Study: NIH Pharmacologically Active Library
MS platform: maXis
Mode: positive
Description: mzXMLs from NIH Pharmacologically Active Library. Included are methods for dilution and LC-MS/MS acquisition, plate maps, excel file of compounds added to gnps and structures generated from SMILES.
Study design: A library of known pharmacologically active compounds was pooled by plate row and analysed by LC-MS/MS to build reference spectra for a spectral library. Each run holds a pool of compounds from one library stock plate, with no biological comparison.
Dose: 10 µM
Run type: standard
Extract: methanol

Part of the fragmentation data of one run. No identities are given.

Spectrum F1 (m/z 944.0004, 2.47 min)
pic 269.1310 / 19,
pic 297.1293 / 19,
pic 328.0755 / 17,
pic 386.9885 / 39,
pic 396.0460 / 18,
pic 424.4700 / 26,
pic 435.9832 / 22,
pic 468.8925 / 18,
pic 579.7817 / 16,
pic 640.2853 / 24,
pic 659.0290 / 17,
pic 675.1026 / 23,
pic 815.7202 / 27,
pic 867.6462 / 18,
pic 867.9335 / 15,
pic 902.0042 / 24,
pic 906.9496 / 20,
pic 943.9887 / 100

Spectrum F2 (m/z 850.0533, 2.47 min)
pic 215.9629 / 29,
pic 245.9423 / 33,
pic 281.1136 / 33,
pic 299.9422 / 34,
pic 338.9721 / 33,
pic 359.9424 / 33,
pic 385.1779 / 29,
pic 389.9266 / 37,
pic 436.9437 / 31,
pic 543.9556 / 31,
pic 563.9623 / 31,
pic 600.1425 / 34,
pic 635.9667 / 40,
pic 675.9897 / 43,
pic 680.7822 / 33,
pic 807.9967 / 100,
pic 808.9302 / 36,
pic 809.0164 / 63

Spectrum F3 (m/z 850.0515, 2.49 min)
pic 155.9844 / 15,
pic 236.9556 / 18,
pic 245.9361 / 16,
pic 248.9070 / 19,
pic 359.9504 / 19,
pic 411.9225 / 15,
pic 471.9488 / 16,
pic 475.2275 / 16,
pic 543.9604 / 25,
pic 544.9338 / 16,
pic 595.8499 / 17,
pic 622.6363 / 16,
pic 675.9805 / 25,
pic 693.9877 / 18,
pic 752.4133 / 20,
pic 807.9972 / 100,
pic 809.0000 / 22,
pic 818.7473 / 15

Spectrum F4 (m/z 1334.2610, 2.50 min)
pic 189.0161 / 40,
pic 301.1465 / 40,
pic 379.7948 / 27,
pic 395.7966 / 35,
pic 400.8053 / 31,
pic 413.2687 / 58,
pic 414.2631 / 100,
pic 415.2846 / 56,
pic 467.8286 / 34,
pic 716.7493 / 39,
pic 731.6764 / 24,
pic 790.0449 / 20,
pic 921.9719 / 28,
pic 943.9965 / 27,
pic 1075.6614 / 30,
pic 1138.7812 / 20,
pic 1229.2803 / 20,
pic 1230.9137 / 27

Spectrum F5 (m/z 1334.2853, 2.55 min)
pic 193.7793 / 18,
pic 207.2516 / 17,
pic 266.0865 / 15,
pic 277.9953 / 16,
pic 301.1476 / 17,
pic 411.9260 / 17,
pic 413.2695 / 100,
pic 414.2726 / 28,
pic 415.1396 / 29,
pic 415.2775 / 14,
pic 448.9817 / 17,
pic 463.7303 / 18,
pic 730.8629 / 20,
pic 819.7717 / 15,
pic 908.9758 / 21,
pic 911.6539 / 16,
pic 943.9954 / 16,
pic 1052.3025 / 17

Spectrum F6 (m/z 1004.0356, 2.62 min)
pic 280.2167 / 30,
pic 388.9055 / 17,
pic 424.9786 / 31,
pic 498.4918 / 46,
pic 510.0898 / 13,
pic 593.7674 / 19,
pic 612.7926 / 8,
pic 677.7166 / 30,
pic 677.9394 / 20,
pic 690.6949 / 16,
pic 705.7302 / 14,
pic 781.7648 / 26,
pic 789.9648 / 26,
pic 789.9850 / 19,
pic 808.0032 / 20,
pic 943.9831 / 100,
pic 949.2502 / 21,
pic 956.4689 / 23

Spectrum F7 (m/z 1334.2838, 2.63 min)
pic 62.8924 / 21,
pic 281.1270 / 19,
pic 285.0415 / 23,
pic 301.1376 / 18,
pic 302.1454 / 20,
pic 316.8855 / 31,
pic 317.2789 / 26,
pic 385.9556 / 14,
pic 413.2613 / 100,
pic 414.2603 / 35,
pic 415.2657 / 23,
pic 684.5002 / 17,
pic 696.7968 / 24,
pic 714.8429 / 23,
pic 781.6534 / 18,
pic 1044.6089 / 20,
pic 1056.8276 / 16,
pic 1059.8448 / 14

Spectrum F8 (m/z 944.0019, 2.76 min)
pic 361.7494 / 100,
pic 397.8618 / 67,
pic 430.8575 / 69,
pic 462.4798 / 66,
pic 481.0194 / 75,
pic 498.4959 / 84,
pic 518.9286 / 59,
pic 533.7175 / 61,
pic 544.8051 / 61,
pic 633.0384 / 51,
pic 657.9815 / 51,
pic 667.8201 / 74,
pic 731.1590 / 49,
pic 734.6721 / 51,
pic 739.0590 / 62,
pic 768.6976 / 62,
pic 856.3388 / 67,
pic 902.0129 / 52

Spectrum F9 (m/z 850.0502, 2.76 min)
pic 165.9676 / 36,
pic 179.7870 / 33,
pic 237.9491 / 30,
pic 348.9748 / 49,
pic 349.9906 / 36,
pic 426.8225 / 36,
pic 451.9599 / 37,
pic 514.8337 / 35,
pic 543.9320 / 38,
pic 548.2248 / 43,
pic 563.9518 / 30,
pic 655.9869 / 46,
pic 659.8667 / 33,
pic 693.9780 / 41,
pic 741.6746 / 39,
pic 807.8413 / 32,
pic 807.9224 / 34,
pic 807.9940 / 100

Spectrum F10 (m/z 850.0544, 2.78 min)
pic 130.8646 / 22,
pic 177.0543 / 17,
pic 186.7844 / 23,
pic 316.9245 / 18,
pic 320.9230 / 24,
pic 347.0815 / 16,
pic 360.9513 / 21,
pic 432.9258 / 16,
pic 476.8080 / 24,
pic 490.2388 / 19,
pic 503.9501 / 18,
pic 515.7917 / 20,
pic 538.4550 / 27,
pic 547.1026 / 19,
pic 675.9858 / 36,
pic 676.9810 / 17,
pic 693.9417 / 15,
pic 808.0016 / 100

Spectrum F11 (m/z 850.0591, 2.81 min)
pic 133.9839 / 19,
pic 143.0025 / 20,
pic 173.9929 / 25,
pic 212.9201 / 21,
pic 294.9820 / 25,
pic 342.3625 / 25,
pic 361.0457 / 31,
pic 411.9464 / 25,
pic 454.2138 / 30,
pic 508.0732 / 22,
pic 563.9708 / 31,
pic 598.3638 / 30,
pic 601.0055 / 21,
pic 675.9899 / 19,
pic 676.9836 / 30,
pic 693.7317 / 23,
pic 720.7186 / 25,
pic 807.9995 / 100

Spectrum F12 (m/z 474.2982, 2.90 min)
pic 86.0384 / 13,
pic 97.0730 / 16,
pic 152.9639 / 18,
pic 175.0339 / 13,
pic 204.8432 / 13,
pic 205.1451 / 14,
pic 207.0653 / 13,
pic 218.1060 / 13,
pic 221.1378 / 100,
pic 222.1430 / 55,
pic 234.1481 / 21,
pic 317.1997 / 18,
pic 318.2240 / 13,
pic 335.2136 / 12,
pic 352.9493 / 13,
pic 361.2156 / 13,
pic 387.8460 / 14,
pic 456.2914 / 13

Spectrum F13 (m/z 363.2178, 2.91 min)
pic 97.0809 / 20,
pic 109.0765 / 21,
pic 117.0192 / 17,
pic 119.9482 / 18,
pic 149.0265 / 21,
pic 175.0998 / 20,
pic 193.1398 / 21,
pic 205.1053 / 17,
pic 221.0492 / 16,
pic 221.1401 / 100,
pic 222.1394 / 21,
pic 223.1433 / 31,
pic 228.0577 / 23,
pic 231.1186 / 20,
pic 233.1381 / 18,
pic 250.1253 / 16,
pic 262.1533 / 16,
pic 304.9225 / 20

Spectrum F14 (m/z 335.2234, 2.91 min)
pic 140.0803 / 21,
pic 183.0305 / 24,
pic 192.1177 / 25,
pic 203.1319 / 22,
pic 220.1535 / 21,
pic 231.1217 / 21,
pic 242.0962 / 23,
pic 246.1324 / 20,
pic 247.1536 / 25,
pic 249.1286 / 46,
pic 251.0496 / 22,
pic 264.1518 / 36,
pic 265.1425 / 20,
pic 272.1494 / 32,
pic 274.1694 / 35,
pic 276.1731 / 20,
pic 289.1621 / 23,
pic 317.2045 / 100

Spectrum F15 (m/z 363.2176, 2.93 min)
pic 97.0769 / 7,
pic 123.1142 / 5,
pic 128.9612 / 7,
pic 136.1209 / 6,
pic 191.8337 / 6,
pic 206.0984 / 7,
pic 221.1385 / 100,
pic 222.1039 / 6,
pic 222.1408 / 15,
pic 224.1374 / 7,
pic 232.0242 / 6,
pic 233.1410 / 10,
pic 234.1512 / 8,
pic 238.1762 / 5,
pic 281.8780 / 5,
pic 291.0333 / 6,
pic 345.2023 / 10,
pic 346.1844 / 7

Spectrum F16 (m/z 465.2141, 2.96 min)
pic 112.9644 / 13,
pic 137.9896 / 12,
pic 141.0953 / 21,
pic 152.0815 / 15,
pic 189.0979 / 14,
pic 204.1260 / 14,
pic 219.2155 / 14,
pic 221.1381 / 100,
pic 233.1420 / 16,
pic 233.1685 / 14,
pic 234.2395 / 16,
pic 249.1108 / 13,
pic 265.8755 / 14,
pic 297.9048 / 13,
pic 330.8495 / 12,
pic 331.2044 / 13,
pic 349.1569 / 16,
pic 428.8477 / 16

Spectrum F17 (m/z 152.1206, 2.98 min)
pic 78.0685 / 7,
pic 88.0531 / 31,
pic 92.0225 / 22,
pic 92.0492 / 23,
pic 95.0636 / 31,
pic 107.0428 / 24,
pic 110.0765 / 23,
pic 110.9469 / 19,
pic 116.9310 / 25,
pic 120.9486 / 20,
pic 121.0777 / 100,
pic 122.0762 / 27,
pic 134.0598 / 21,
pic 135.0710 / 23,
pic 147.0911 / 32,
pic 149.0823 / 27,
pic 150.0768 / 20

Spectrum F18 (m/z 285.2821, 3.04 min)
pic 101.0245 / 30,
pic 102.0936 / 48,
pic 113.0617 / 41,
pic 121.0625 / 29,
pic 123.1165 / 100,
pic 141.0623 / 32,
pic 143.0930 / 38,
pic 145.0520 / 35,
pic 148.9416 / 50,
pic 154.9619 / 39,
pic 163.0854 / 37,
pic 189.0324 / 43,
pic 202.1077 / 29,
pic 203.1065 / 45,
pic 223.0007 / 31,
pic 223.9409 / 36,
pic 228.1240 / 32,
pic 231.0522 / 32

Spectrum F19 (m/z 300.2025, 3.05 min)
pic 94.8855 / 14,
pic 101.0289 / 17,
pic 109.1078 / 14,
pic 121.0998 / 14,
pic 123.1174 / 14,
pic 124.1095 / 18,
pic 138.1277 / 100,
pic 146.0460 / 16,
pic 154.1281 / 17,
pic 156.1485 / 16,
pic 167.0720 / 14,
pic 202.1082 / 12,
pic 203.1094 / 15,
pic 216.1150 / 13,
pic 218.1179 / 15,
pic 222.1457 / 14,
pic 227.1452 / 17,
pic 289.3316 / 17

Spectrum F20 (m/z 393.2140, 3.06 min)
pic 49.9692 / 23,
pic 120.9684 / 34,
pic 149.0252 / 100,
pic 149.0728 / 22,
pic 160.8792 / 18,
pic 202.1009 / 26,
pic 213.9465 / 30,
pic 216.9262 / 19,
pic 232.9682 / 31,
pic 246.1358 / 21,
pic 251.8799 / 24,
pic 284.1819 / 22,
pic 316.1773 / 23,
pic 359.1499 / 19,
pic 375.1545 / 21,
pic 385.8773 / 22,
pic 388.1796 / 20,
pic 393.2127 / 51

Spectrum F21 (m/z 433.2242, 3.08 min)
pic 97.0770 / 11,
pic 145.0471 / 8,
pic 147.1689 / 8,
pic 150.0659 / 9,
pic 166.1549 / 7,
pic 176.9986 / 9,
pic 202.1122 / 12,
pic 203.1293 / 11,
pic 220.9429 / 12,
pic 221.1424 / 100,
pic 222.1456 / 15,
pic 242.9642 / 7,
pic 332.2341 / 12,
pic 352.8673 / 10,
pic 355.0691 / 8,
pic 357.0257 / 11,
pic 415.2128 / 11,
pic 416.2214 / 11

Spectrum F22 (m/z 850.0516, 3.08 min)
pic 145.0471 / 17,
pic 171.9799 / 20,
pic 254.9690 / 15,
pic 319.9218 / 16,
pic 411.9586 / 19,
pic 489.9259 / 18,
pic 548.8542 / 14,
pic 552.0107 / 15,
pic 614.6907 / 15,
pic 676.0059 / 25,
pic 676.9941 / 32,
pic 678.1620 / 20,
pic 683.4329 / 19,
pic 768.4495 / 19,
pic 808.0047 / 100,
pic 808.9776 / 21,
pic 809.9875 / 22,
pic 844.9271 / 14

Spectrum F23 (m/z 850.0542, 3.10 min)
pic 107.9640 / 21,
pic 165.0100 / 21,
pic 169.1026 / 17,
pic 257.9809 / 18,
pic 278.7624 / 17,
pic 285.1823 / 21,
pic 301.1392 / 17,
pic 337.3248 / 21,
pic 339.9472 / 18,
pic 359.9648 / 21,
pic 367.2780 / 18,
pic 446.2531 / 17,
pic 505.9174 / 19,
pic 635.9609 / 20,
pic 675.9936 / 29,
pic 689.6747 / 20,
pic 769.4701 / 18,
pic 807.9936 / 100

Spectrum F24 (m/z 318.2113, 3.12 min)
pic 98.0323 / 56,
pic 116.1064 / 100,
pic 130.0302 / 42,
pic 139.0014 / 42,
pic 140.0994 / 21,
pic 145.1045 / 36,
pic 152.9371 / 37,
pic 177.0196 / 30,
pic 177.9981 / 36,
pic 184.0875 / 33,
pic 185.0203 / 40,
pic 194.0952 / 45,
pic 197.0874 / 24,
pic 227.0280 / 26,
pic 246.1543 / 32,
pic 249.1359 / 41,
pic 260.1752 / 40,
pic 318.2110 / 65

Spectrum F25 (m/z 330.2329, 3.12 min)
pic 64.8968 / 17,
pic 99.0399 / 45,
pic 116.1082 / 100,
pic 119.0583 / 14,
pic 123.1181 / 34,
pic 142.1208 / 27,
pic 153.0525 / 30,
pic 184.9472 / 36,
pic 191.1121 / 35,
pic 223.1730 / 7,
pic 246.0544 / 23,
pic 258.1247 / 27,
pic 260.1720 / 21,
pic 264.7408 / 28

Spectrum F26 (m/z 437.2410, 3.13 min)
pic 136.9744 / 63,
pic 185.9528 / 48,
pic 202.1007 / 83,
pic 234.9010 / 77,
pic 267.1361 / 67,
pic 270.1830 / 58,
pic 273.1189 / 42,
pic 283.8965 / 100,
pic 292.1174 / 67,
pic 295.2006 / 67,
pic 317.2466 / 42,
pic 321.8825 / 50,
pic 339.1952 / 73,
pic 353.3233 / 67,
pic 390.0047 / 50,
pic 403.7627 / 68,
pic 414.1344 / 43,
pic 434.1810 / 68

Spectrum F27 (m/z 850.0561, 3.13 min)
pic 203.1092 / 23,
pic 236.9553 / 25,
pic 285.9357 / 24,
pic 423.3221 / 26,
pic 440.9671 / 25,
pic 444.7785 / 26,
pic 500.9649 / 26,
pic 534.3336 / 30,
pic 552.3283 / 29,
pic 557.8239 / 28,
pic 563.9627 / 43,
pic 592.8989 / 27,
pic 625.6834 / 25,
pic 641.5139 / 32,
pic 655.5278 / 24,
pic 675.9634 / 23,
pic 807.9954 / 100,
pic 809.9882 / 23

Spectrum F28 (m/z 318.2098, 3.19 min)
pic 46.9110 / 11,
pic 93.0200 / 14,
pic 95.9274 / 11,
pic 98.1152 / 11,
pic 102.0936 / 14,
pic 116.1084 / 100,
pic 117.1161 / 15,
pic 124.9985 / 17,
pic 150.1342 / 12,
pic 174.9393 / 16,
pic 184.9474 / 13,
pic 196.0746 / 12,
pic 202.1122 / 13,
pic 221.1381 / 13,
pic 254.8673 / 13,
pic 265.9082 / 11,
pic 276.7360 / 17,
pic 295.1906 / 11

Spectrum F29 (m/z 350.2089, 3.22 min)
pic 115.0449 / 30,
pic 115.0662 / 34,
pic 143.0954 / 81,
pic 145.0506 / 25,
pic 146.0484 / 29,
pic 148.9368 / 33,
pic 156.1136 / 38,
pic 159.0663 / 37,
pic 186.9231 / 29,
pic 188.9996 / 25,
pic 202.1066 / 100,
pic 216.1169 / 44,
pic 216.1338 / 43,
pic 264.9872 / 33,
pic 324.2081 / 29,
pic 329.9526 / 37,
pic 335.1317 / 33,
pic 341.2587 / 28

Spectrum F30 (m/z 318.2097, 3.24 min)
pic 116.0611 / 13,
pic 116.1076 / 100,
pic 117.1131 / 16,
pic 145.0419 / 11,
pic 151.8117 / 11,
pic 156.0191 / 13,
pic 165.0638 / 12,
pic 165.1124 / 16,
pic 173.9404 / 15,
pic 174.9156 / 13,
pic 197.8203 / 12,
pic 217.1020 / 12,
pic 221.1258 / 13,
pic 223.1434 / 11,
pic 239.0803 / 11,
pic 248.1632 / 14,
pic 258.8993 / 11,
pic 260.0534 / 12

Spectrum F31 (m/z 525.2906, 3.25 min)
pic 184.1795 / 18,
pic 202.9591 / 16,
pic 232.9317 / 19,
pic 250.9174 / 13,
pic 300.1972 / 17,
pic 302.2006 / 25,
pic 322.9691 / 25,
pic 331.2083 / 16,
pic 334.7201 / 22,
pic 359.2365 / 19,
pic 409.8687 / 16,
pic 413.9484 / 24,
pic 420.9834 / 16,
pic 441.3018 / 23,
pic 458.8106 / 28,
pic 475.1274 / 11,
pic 505.0362 / 20,
pic 525.2914 / 100

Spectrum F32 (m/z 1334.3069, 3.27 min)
pic 151.0647 / 21,
pic 185.1180 / 23,
pic 189.0132 / 20,
pic 225.1727 / 25,
pic 301.1380 / 48,
pic 323.3019 / 19,
pic 325.1367 / 19,
pic 350.8550 / 20,
pic 413.2628 / 100,
pic 414.2597 / 38,
pic 708.6409 / 21,
pic 765.8421 / 20,
pic 830.0098 / 22,
pic 865.8879 / 19,
pic 867.8569 / 24,
pic 944.2039 / 23,
pic 1023.8644 / 28,
pic 1184.3337 / 21

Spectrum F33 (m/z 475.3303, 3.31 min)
pic 144.9176 / 24,
pic 152.0030 / 17,
pic 187.0618 / 25,
pic 200.0660 / 15,
pic 302.0898 / 18,
pic 360.8566 / 16,
pic 361.2007 / 16,
pic 365.8454 / 23,
pic 374.3837 / 18,
pic 380.8347 / 17,
pic 387.1801 / 18,
pic 389.9578 / 18,
pic 412.8112 / 15,
pic 433.1368 / 19,
pic 456.1967 / 19,
pic 458.3204 / 13,
pic 473.3589 / 13,
pic 475.3251 / 100

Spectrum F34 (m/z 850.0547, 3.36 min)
pic 132.9906 / 21,
pic 193.9374 / 23,
pic 241.0725 / 25,
pic 245.1595 / 28,
pic 245.9298 / 25,
pic 266.9315 / 27,
pic 319.9407 / 28,
pic 391.8468 / 24,
pic 411.9506 / 28,
pic 513.1555 / 31,
pic 560.8323 / 23,
pic 566.9811 / 25,
pic 759.7958 / 24,
pic 806.0007 / 31,
pic 807.9892 / 100,
pic 808.9744 / 34,
pic 809.0144 / 46,
pic 809.9778 / 25

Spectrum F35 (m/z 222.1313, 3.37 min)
pic 85.0224 / 45,
pic 113.0216 / 43,
pic 135.0943 / 33,
pic 145.0615 / 39,
pic 155.0586 / 35,
pic 168.0227 / 36,
pic 169.8983 / 37,
pic 170.8881 / 50,
pic 178.0594 / 46,
pic 178.0808 / 45,
pic 179.0833 / 32,
pic 189.1118 / 34,
pic 191.0843 / 35,
pic 196.9060 / 45,
pic 202.0783 / 32,
pic 203.0869 / 32,
pic 205.1029 / 100,
pic 205.1426 / 40

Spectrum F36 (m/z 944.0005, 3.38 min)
pic 334.8076 / 21,
pic 357.9740 / 20,
pic 446.8928 / 27,
pic 451.9940 / 21,
pic 480.4873 / 23,
pic 488.2050 / 23,
pic 506.1506 / 17,
pic 525.9481 / 21,
pic 702.6615 / 23,
pic 726.5009 / 24,
pic 729.6156 / 14,
pic 786.8033 / 22,
pic 870.5914 / 21,
pic 881.9443 / 13,
pic 921.9836 / 15,
pic 924.0879 / 22,
pic 940.7396 / 22,
pic 943.9968 / 100

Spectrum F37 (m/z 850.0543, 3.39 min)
pic 125.9885 / 15,
pic 170.9922 / 16,
pic 241.0601 / 15,
pic 287.9655 / 18,
pic 299.9141 / 21,
pic 328.9773 / 16,
pic 438.4593 / 17,
pic 440.9884 / 17,
pic 563.9729 / 26,
pic 566.8151 / 18,
pic 589.1545 / 16,
pic 628.7894 / 16,
pic 655.9770 / 20,
pic 657.0377 / 18,
pic 671.9310 / 21,
pic 696.0036 / 15,
pic 807.9998 / 100,
pic 809.0058 / 25

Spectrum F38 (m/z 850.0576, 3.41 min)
pic 124.0014 / 14,
pic 241.0724 / 14,
pic 325.0577 / 14,
pic 336.0103 / 16,
pic 371.9846 / 14,
pic 388.8268 / 15,
pic 420.9384 / 12,
pic 430.6923 / 15,
pic 441.9961 / 14,
pic 521.0209 / 13,
pic 523.9734 / 18,
pic 564.9590 / 12,
pic 583.9437 / 16,
pic 675.9861 / 19,
pic 694.0253 / 13,
pic 696.0004 / 13,
pic 807.9971 / 100,
pic 808.9828 / 13

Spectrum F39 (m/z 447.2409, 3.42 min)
pic 70.9932 / 20,
pic 91.9023 / 18,
pic 102.9783 / 17,
pic 204.0863 / 19,
pic 204.1304 / 18,
pic 218.1401 / 28,
pic 235.1544 / 18,
pic 246.1720 / 66,
pic 247.1758 / 20,
pic 260.1857 / 18,
pic 274.1920 / 18,
pic 275.1819 / 22,
pic 288.1903 / 28,
pic 293.1424 / 22,
pic 301.1670 / 19,
pic 302.1761 / 20,
pic 376.1805 / 26,
pic 447.2363 / 100

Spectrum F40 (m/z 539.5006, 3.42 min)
pic 112.0883 / 39,
pic 168.9811 / 41,
pic 188.9804 / 37,
pic 247.9313 / 39,
pic 268.1294 / 50,
pic 285.0447 / 39,
pic 312.9508 / 50,
pic 330.9583 / 40,
pic 355.2265 / 34,
pic 370.4546 / 50,
pic 395.4810 / 100,
pic 410.8417 / 35,
pic 448.8174 / 45,
pic 451.5031 / 37,
pic 452.9803 / 35,
pic 453.9508 / 36,
pic 481.2465 / 42,
pic 485.2103 / 39

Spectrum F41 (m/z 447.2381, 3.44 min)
pic 108.8730 / 21,
pic 141.9667 / 24,
pic 179.0992 / 26,
pic 212.0990 / 24,
pic 219.1449 / 27,
pic 221.1458 / 22,
pic 246.1728 / 100,
pic 252.0978 / 21,
pic 260.1892 / 21,
pic 261.1877 / 21,
pic 302.1866 / 34,
pic 303.3053 / 21,
pic 329.1577 / 22,
pic 333.1562 / 35,
pic 348.1669 / 30,
pic 376.1559 / 20,
pic 383.2233 / 23,
pic 447.2353 / 92

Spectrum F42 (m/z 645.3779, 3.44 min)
pic 123.0767 / 19,
pic 135.0041 / 19,
pic 173.0072 / 19,
pic 191.1838 / 18,
pic 221.1400 / 100,
pic 222.1417 / 31,
pic 233.1383 / 36,
pic 307.9538 / 19,
pic 320.1426 / 18,
pic 332.8802 / 22,
pic 388.9681 / 22,
pic 397.2389 / 19,
pic 423.8386 / 22,
pic 460.0691 / 20,
pic 571.8155 / 19,
pic 576.4747 / 20,
pic 623.3810 / 20,
pic 627.3624 / 26

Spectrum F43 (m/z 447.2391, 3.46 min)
pic 124.0857 / 27,
pic 137.0748 / 24,
pic 164.1114 / 23,
pic 205.1378 / 22,
pic 218.1456 / 33,
pic 230.1426 / 39,
pic 241.7466 / 23,
pic 246.1710 / 100,
pic 260.1520 / 23,
pic 260.1787 / 32,
pic 261.1845 / 23,
pic 273.1816 / 24,
pic 274.1917 / 52,
pic 290.3176 / 22,
pic 301.1678 / 26,
pic 302.1991 / 26,
pic 303.1875 / 39,
pic 447.2403 / 46

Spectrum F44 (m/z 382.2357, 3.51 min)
pic 97.0770 / 31,
pic 98.0560 / 24,
pic 147.0771 / 24,
pic 159.0692 / 24,
pic 160.1101 / 29,
pic 160.1630 / 26,
pic 173.0857 / 25,
pic 176.1100 / 24,
pic 209.9940 / 23,
pic 224.2239 / 24,
pic 226.1203 / 33,
pic 325.1761 / 25,
pic 349.2041 / 100,
pic 350.2096 / 25,
pic 353.1962 / 29,
pic 364.2230 / 82,
pic 365.2327 / 31,
pic 382.2390 / 43

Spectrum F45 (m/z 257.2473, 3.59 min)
pic 66.9734 / 18,
pic 67.0060 / 23,
pic 103.9216 / 21,
pic 132.9376 / 20,
pic 136.9348 / 21,
pic 156.9620 / 85,
pic 158.9570 / 72,
pic 165.9803 / 20,
pic 174.2131 / 18,
pic 183.9717 / 100,
pic 184.1100 / 27,
pic 185.9653 / 29,
pic 211.9683 / 99,
pic 213.9609 / 38,
pic 219.8141 / 21,
pic 229.9756 / 37,
pic 231.0823 / 19,
pic 231.9646 / 34

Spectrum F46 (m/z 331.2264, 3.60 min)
pic 104.0616 / 61,
pic 144.9823 / 45,
pic 161.2100 / 64,
pic 165.1020 / 55,
pic 168.0612 / 62,
pic 197.0762 / 81,
pic 202.1120 / 49,
pic 217.1517 / 52,
pic 239.1386 / 62,
pic 260.1812 / 89,
pic 261.1907 / 64,
pic 272.0838 / 46,
pic 295.2006 / 52,
pic 301.2151 / 52,
pic 303.1768 / 74,
pic 303.2284 / 100,
pic 303.2335 / 96,
pic 304.2382 / 83

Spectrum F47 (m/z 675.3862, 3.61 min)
pic 132.9835 / 18,
pic 152.0840 / 21,
pic 179.0965 / 18,
pic 221.1389 / 100,
pic 222.1412 / 20,
pic 259.9688 / 20,
pic 301.9409 / 19,
pic 317.2183 / 20,
pic 457.1832 / 19,
pic 501.0897 / 20,
pic 538.8840 / 19,
pic 538.9256 / 20,
pic 561.8219 / 18,
pic 586.7651 / 18,
pic 588.2751 / 24,
pic 604.5085 / 19,
pic 619.9913 / 20,
pic 659.3898 / 27

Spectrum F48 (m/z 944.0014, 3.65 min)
pic 107.9715 / 50,
pic 223.0274 / 49,
pic 267.2988 / 36,
pic 325.9086 / 37,
pic 325.9337 / 43,
pic 421.3957 / 50,
pic 455.2278 / 35,
pic 516.9174 / 41,
pic 533.0784 / 33,
pic 534.0668 / 33,
pic 543.0363 / 45,
pic 549.8008 / 36,
pic 594.3344 / 50,
pic 610.3162 / 47,
pic 726.4037 / 55,
pic 796.8385 / 33,
pic 812.3690 / 39,
pic 943.9907 / 100

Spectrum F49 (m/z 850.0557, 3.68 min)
pic 136.0699 / 15,
pic 149.9440 / 13,
pic 175.9912 / 24,
pic 217.0698 / 15,
pic 259.9604 / 14,
pic 279.0484 / 13,
pic 394.8189 / 14,
pic 409.9493 / 16,
pic 445.8835 / 15,
pic 541.8685 / 16,
pic 675.9927 / 14,
pic 678.0427 / 12,
pic 681.1714 / 14,
pic 693.9728 / 12,
pic 807.8434 / 14,
pic 808.0090 / 100,
pic 808.9901 / 15,
pic 809.0067 / 16

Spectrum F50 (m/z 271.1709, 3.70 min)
pic 117.9622 / 34,
pic 137.0632 / 50,
pic 144.0494 / 43,
pic 152.0473 / 35,
pic 152.9715 / 37,
pic 153.0897 / 45,
pic 184.1116 / 34,
pic 185.1126 / 34,
pic 187.0729 / 33,
pic 202.1105 / 35,
pic 216.1189 / 35,
pic 218.1064 / 34,
pic 229.1223 / 100,
pic 241.1220 / 35,
pic 243.1358 / 93,
pic 249.1834 / 38,
pic 268.0025 / 41,
pic 269.1490 / 47

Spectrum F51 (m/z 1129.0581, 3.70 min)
pic 134.8655 / 59,
pic 135.0019 / 43,
pic 205.1334 / 77,
pic 206.1372 / 34,
pic 243.1226 / 38,
pic 383.4573 / 48,
pic 403.6513 / 59,
pic 414.2524 / 28,
pic 515.9863 / 41,
pic 552.9561 / 31,
pic 603.9418 / 36,
pic 607.0027 / 44,
pic 626.0527 / 28,
pic 647.9835 / 41,
pic 663.6714 / 29,
pic 836.6002 / 28,
pic 943.9897 / 100,
pic 945.0547 / 30

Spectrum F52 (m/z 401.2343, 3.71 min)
pic 61.9114 / 67,
pic 133.0618 / 81,
pic 133.9702 / 78,
pic 144.9321 / 78,
pic 167.1158 / 80,
pic 171.0885 / 78,
pic 178.1311 / 65,
pic 185.8933 / 85,
pic 195.0421 / 59,
pic 196.1249 / 67,
pic 203.1209 / 59,
pic 204.2457 / 72,
pic 246.1671 / 67,
pic 259.9413 / 65,
pic 260.1852 / 100,
pic 272.1892 / 56,
pic 311.0878 / 69,
pic 321.1264 / 87

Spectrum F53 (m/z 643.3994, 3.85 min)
pic 119.0910 / 13,
pic 136.0955 / 11,
pic 140.9371 / 17,
pic 178.1391 / 12,
pic 221.1393 / 100,
pic 222.1423 / 30,
pic 223.1444 / 24,
pic 231.1297 / 12,
pic 329.2264 / 10,
pic 347.2187 / 11,
pic 455.8145 / 10,
pic 480.4829 / 11,
pic 497.4081 / 10,
pic 564.1270 / 10,
pic 610.3729 / 13,
pic 625.3920 / 12,
pic 626.3809 / 11,
pic 626.3970 / 12

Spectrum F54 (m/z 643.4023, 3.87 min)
pic 48.0479 / 20,
pic 129.1174 / 17,
pic 174.8999 / 14,
pic 177.9426 / 16,
pic 205.1426 / 15,
pic 219.9501 / 16,
pic 221.1389 / 100,
pic 222.1408 / 26,
pic 224.9489 / 14,
pic 282.0622 / 15,
pic 331.2121 / 17,
pic 415.4402 / 26,
pic 482.9511 / 17,
pic 498.5097 / 18,
pic 504.3524 / 16,
pic 598.3691 / 19,
pic 625.3967 / 29,
pic 643.4079 / 28

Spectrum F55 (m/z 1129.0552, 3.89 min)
pic 135.9864 / 18,
pic 208.0395 / 35,
pic 208.1151 / 18,
pic 537.3841 / 28,
pic 549.3768 / 17,
pic 566.4409 / 17,
pic 669.2614 / 20,
pic 677.9705 / 14,
pic 869.0947 / 16,
pic 892.0924 / 19,
pic 912.0574 / 16,
pic 914.0781 / 13,
pic 928.7768 / 14,
pic 943.9905 / 100,
pic 944.9639 / 28,
pic 945.1126 / 27,
pic 945.9763 / 13,
pic 994.0329 / 15

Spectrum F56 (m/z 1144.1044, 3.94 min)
pic 133.9793 / 18,
pic 158.9613 / 31,
pic 173.1119 / 28,
pic 175.0314 / 23,
pic 188.9913 / 22,
pic 221.0671 / 22,
pic 222.9264 / 24,
pic 223.0950 / 100,
pic 223.1553 / 22,
pic 224.0600 / 22,
pic 224.0954 / 44,
pic 225.1219 / 22,
pic 243.1131 / 22,
pic 264.1196 / 23,
pic 848.5001 / 22,
pic 943.9784 / 28,
pic 944.9766 / 19,
pic 1114.7500 / 21

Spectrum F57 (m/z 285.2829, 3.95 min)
pic 95.1318 / 22,
pic 107.0882 / 22,
pic 121.0669 / 28,
pic 121.9972 / 30,
pic 130.0643 / 21,
pic 148.8954 / 30,
pic 160.1102 / 25,
pic 160.8994 / 21,
pic 166.9614 / 22,
pic 184.1156 / 66,
pic 185.1211 / 100,
pic 185.9176 / 25,
pic 186.1266 / 26,
pic 198.1311 / 19,
pic 212.9287 / 27,
pic 229.1592 / 23,
pic 240.2295 / 26,
pic 268.2043 / 30

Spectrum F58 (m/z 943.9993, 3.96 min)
pic 113.1126 / 82,
pic 227.9619 / 61,
pic 261.1428 / 78,
pic 322.1259 / 60,
pic 332.9567 / 71,
pic 372.8492 / 66,
pic 395.4720 / 77,
pic 395.7610 / 65,
pic 437.0312 / 69,
pic 451.0553 / 61,
pic 507.5444 / 100,
pic 596.0589 / 71,
pic 610.2876 / 77,
pic 612.8125 / 66,
pic 630.4578 / 77,
pic 671.7869 / 63,
pic 724.6946 / 68,
pic 733.7128 / 88

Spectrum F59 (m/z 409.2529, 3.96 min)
pic 121.0635 / 100,
pic 121.0976 / 33,
pic 129.0703 / 31,
pic 131.0836 / 51,
pic 131.0993 / 32,
pic 135.0842 / 37,
pic 145.0971 / 35,
pic 147.0800 / 45,
pic 159.1206 / 72,
pic 171.1224 / 34,
pic 173.0907 / 31,
pic 174.1003 / 35,
pic 187.1197 / 35,
pic 199.1085 / 53,
pic 225.1307 / 33,
pic 267.1796 / 54,
pic 268.1764 / 51,
pic 300.7770 / 31

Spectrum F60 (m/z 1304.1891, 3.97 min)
pic 269.0396 / 30,
pic 385.0648 / 41,
pic 385.2347 / 100,
pic 386.2284 / 52,
pic 402.1852 / 30,
pic 404.2314 / 39,
pic 411.3330 / 30,
pic 421.2533 / 54,
pic 469.4099 / 35,
pic 750.8583 / 39,
pic 753.2216 / 48,
pic 801.9209 / 39,
pic 807.8723 / 41,
pic 876.7040 / 31,
pic 944.9630 / 46,
pic 981.0117 / 32,
pic 1007.6586 / 41,
pic 1026.7010 / 41

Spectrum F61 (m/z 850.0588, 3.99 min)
pic 120.9860 / 19,
pic 140.1349 / 17,
pic 221.1306 / 20,
pic 243.0606 / 17,
pic 289.9991 / 18,
pic 299.1948 / 14,
pic 311.9977 / 14,
pic 321.0480 / 15,
pic 451.9420 / 19,
pic 525.7339 / 20,
pic 534.7991 / 17,
pic 539.7908 / 18,
pic 637.9911 / 15,
pic 788.3564 / 22,
pic 795.0709 / 17,
pic 802.2647 / 15,
pic 807.9933 / 100,
pic 808.9950 / 33

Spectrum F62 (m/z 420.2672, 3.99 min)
pic 153.0890 / 26,
pic 164.2110 / 14,
pic 179.1074 / 18,
pic 180.1156 / 14,
pic 193.1179 / 15,
pic 205.1113 / 14,
pic 210.1125 / 16,
pic 232.1432 / 22,
pic 233.1484 / 15,
pic 252.1421 / 19,
pic 252.1693 / 15,
pic 314.0612 / 15,
pic 403.2214 / 31,
pic 404.2307 / 22,
pic 405.2407 / 100,
pic 406.2349 / 29,
pic 418.2505 / 15,
pic 420.2660 / 65

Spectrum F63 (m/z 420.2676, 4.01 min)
pic 108.0812 / 10,
pic 217.1226 / 22,
pic 232.1456 / 89,
pic 233.1471 / 21,
pic 233.9261 / 10,
pic 244.1515 / 11,
pic 279.1699 / 10,
pic 287.7089 / 10,
pic 377.2386 / 10,
pic 378.2486 / 11,
pic 388.1874 / 10,
pic 402.2181 / 11,
pic 403.2257 / 100,
pic 404.2298 / 34,
pic 405.2404 / 79,
pic 406.2409 / 10,
pic 418.2471 / 51,
pic 420.2647 / 35

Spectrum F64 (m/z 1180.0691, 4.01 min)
pic 124.0613 / 16,
pic 132.9859 / 14,
pic 214.9199 / 15,
pic 222.1575 / 13,
pic 252.1642 / 17,
pic 258.2337 / 11,
pic 259.0566 / 100,
pic 259.1331 / 13,
pic 260.0585 / 16,
pic 477.8340 / 13,
pic 490.0052 / 11,
pic 586.7608 / 13,
pic 799.7014 / 12,
pic 925.1166 / 12,
pic 926.6064 / 14,
pic 943.6169 / 10,
pic 943.9690 / 45,
pic 946.9764 / 12

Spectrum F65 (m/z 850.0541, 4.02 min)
pic 131.0491 / 22,
pic 151.9957 / 21,
pic 236.9862 / 23,
pic 311.9413 / 20,
pic 316.9173 / 22,
pic 330.2455 / 21,
pic 454.9437 / 22,
pic 461.9623 / 28,
pic 463.2251 / 21,
pic 475.9521 / 22,
pic 532.8077 / 26,
pic 620.9932 / 27,
pic 656.9866 / 21,
pic 675.9636 / 48,
pic 693.9976 / 27,
pic 807.9942 / 100,
pic 808.9988 / 31,
pic 813.4421 / 23

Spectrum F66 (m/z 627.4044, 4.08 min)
pic 170.9349 / 35,
pic 172.8057 / 18,
pic 190.0105 / 18,
pic 221.1411 / 17,
pic 240.9272 / 18,
pic 243.0821 / 17,
pic 271.0695 / 21,
pic 274.1693 / 20,
pic 306.8929 / 17,
pic 317.2056 / 100,
pic 318.2135 / 26,
pic 320.2601 / 24,
pic 428.7944 / 18,
pic 448.2611 / 17,
pic 452.8193 / 17,
pic 464.2536 / 17,
pic 516.3975 / 23,
pic 625.4001 / 24

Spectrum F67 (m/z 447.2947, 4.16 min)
pic 123.1144 / 17,
pic 132.9287 / 20,
pic 166.1525 / 23,
pic 176.9485 / 27,
pic 204.0495 / 29,
pic 216.1151 / 19,
pic 221.1532 / 30,
pic 258.1123 / 21,
pic 262.8503 / 21,
pic 263.1666 / 17,
pic 265.1489 / 29,
pic 278.9522 / 22,
pic 328.2018 / 22,
pic 364.1044 / 20,
pic 375.3745 / 21,
pic 388.4387 / 20,
pic 405.2284 / 19,
pic 447.2919 / 100

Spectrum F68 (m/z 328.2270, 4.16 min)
pic 116.9699 / 33,
pic 121.0604 / 28,
pic 145.0712 / 39,
pic 151.1236 / 30,
pic 163.1492 / 38,
pic 172.0688 / 27,
pic 187.1111 / 30,
pic 192.1070 / 36,
pic 198.9586 / 30,
pic 204.1092 / 28,
pic 221.1414 / 28,
pic 247.0486 / 33,
pic 250.1332 / 28,
pic 257.1572 / 29,
pic 286.1682 / 32,
pic 300.1768 / 29,
pic 326.2110 / 28,
pic 328.2262 / 100

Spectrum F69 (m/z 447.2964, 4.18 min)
pic 114.1076 / 63,
pic 149.9783 / 82,
pic 155.0116 / 75,
pic 173.0676 / 98,
pic 180.0783 / 63,
pic 202.1124 / 80,
pic 207.9745 / 86,
pic 222.1340 / 73,
pic 228.8824 / 100,
pic 230.9012 / 94,
pic 235.0631 / 71,
pic 236.1568 / 67,
pic 278.1816 / 86,
pic 317.2047 / 73,
pic 323.2271 / 94,
pic 342.9744 / 76,
pic 392.1189 / 67,
pic 431.1910 / 65

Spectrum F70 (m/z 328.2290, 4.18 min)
pic 97.0948 / 23,
pic 102.0454 / 24,
pic 111.0604 / 33,
pic 141.0222 / 27,
pic 141.9977 / 23,
pic 145.1000 / 23,
pic 161.0687 / 21,
pic 161.1041 / 23,
pic 172.1184 / 23,
pic 222.1013 / 33,
pic 231.1281 / 20,
pic 232.1550 / 23,
pic 257.1540 / 27,
pic 272.1696 / 25,
pic 287.1794 / 28,
pic 299.1811 / 20,
pic 326.2217 / 33,
pic 328.2288 / 100

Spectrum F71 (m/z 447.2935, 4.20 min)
pic 173.0989 / 18,
pic 207.1057 / 18,
pic 214.9550 / 13,
pic 218.8947 / 19,
pic 220.1214 / 13,
pic 237.9493 / 14,
pic 264.1974 / 14,
pic 271.9889 / 17,
pic 305.8584 / 17,
pic 307.1756 / 16,
pic 319.1393 / 21,
pic 339.8705 / 16,
pic 349.2317 / 13,
pic 367.1983 / 16,
pic 400.7335 / 18,
pic 404.9438 / 13,
pic 445.2766 / 20,
pic 447.2884 / 100

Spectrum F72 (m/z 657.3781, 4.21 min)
pic 163.9713 / 21,
pic 166.0985 / 22,
pic 195.0616 / 31,
pic 221.1087 / 19,
pic 221.1392 / 100,
pic 222.1458 / 23,
pic 223.0990 / 25,
pic 260.1852 / 25,
pic 335.1792 / 18,
pic 344.7716 / 18,
pic 399.2090 / 21,
pic 399.2528 / 20,
pic 405.2843 / 22,
pic 430.8495 / 19,
pic 442.8503 / 22,
pic 530.7426 / 20,
pic 540.7158 / 24,
pic 638.4032 / 19

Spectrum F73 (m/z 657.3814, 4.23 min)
pic 102.0655 / 18,
pic 150.0952 / 16,
pic 171.0963 / 16,
pic 221.1426 / 100,
pic 222.1407 / 15,
pic 231.1310 / 13,
pic 271.1198 / 15,
pic 286.1919 / 15,
pic 313.1342 / 16,
pic 398.9109 / 13,
pic 415.8257 / 12,
pic 450.9876 / 13,
pic 550.4317 / 15,
pic 560.3235 / 13,
pic 624.3259 / 14,
pic 635.3596 / 20,
pic 640.3675 / 13,
pic 654.3624 / 14

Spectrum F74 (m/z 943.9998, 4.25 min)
pic 107.9716 / 35,
pic 301.1499 / 19,
pic 301.1845 / 27,
pic 305.9560 / 23,
pic 313.0321 / 21,
pic 326.9302 / 26,
pic 328.7717 / 19,
pic 374.9967 / 22,
pic 480.4960 / 21,
pic 510.9623 / 19,
pic 537.8181 / 24,
pic 556.9554 / 20,
pic 587.0264 / 19,
pic 641.7922 / 34,
pic 708.7739 / 24,
pic 727.3652 / 19,
pic 858.6709 / 33,
pic 944.0011 / 100
